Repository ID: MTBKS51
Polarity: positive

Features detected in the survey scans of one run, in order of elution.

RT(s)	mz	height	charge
158	341.037	5.9e1	-
158	365.180	4.9e1	-
158	686.050	4.8e1	-
158	384.106	1.4e2	-
158	155.034	1.1e2	-
158	137.022	5.9e1	-
160	162.053	4.3e1	-
162	186.955	6.3e1	-
164	282.974	5.3e1	-
164	206.040	4.2e1	-
165	415.104	4.5e1	-
165	253.056	4.4e1	-
166	141.959	1.1e2	-
169	238.089	8.8e1	-
169	283.076	6.9e1	-
169	174.967	4.8e1	-
169	534.009	4.1e1	-
169	188.109	7.8e1	-
171	355.106	8.0e1	-
173	319.124	6.7e1	-
174	158.002	1.1e2	-
174	192.141	1.1e2	-
178	284.989	6.8e1	-
183	186.953	5.9e1	-
188	349.101	4.6e1	-
189	334.030	1.2e2	-
189	117.090	5.5e1	-
189	111.981	3.4e1	-
190	130.009	5.0e1	-
193	173.023	4.4e1	-
194	158.079	5.8e1	-
195	186.957	7.1e1	-
196	131.048	3.7e1	-
200	208.062	1.4e2	-
200	422.013	1.4e2	1
200	449.063	5.5e1	-
200	753.050	5.3e1	-
200	351.092	4.4e1	-
200	532.058	3.7e1	-
200	498.150	1.4e2	-
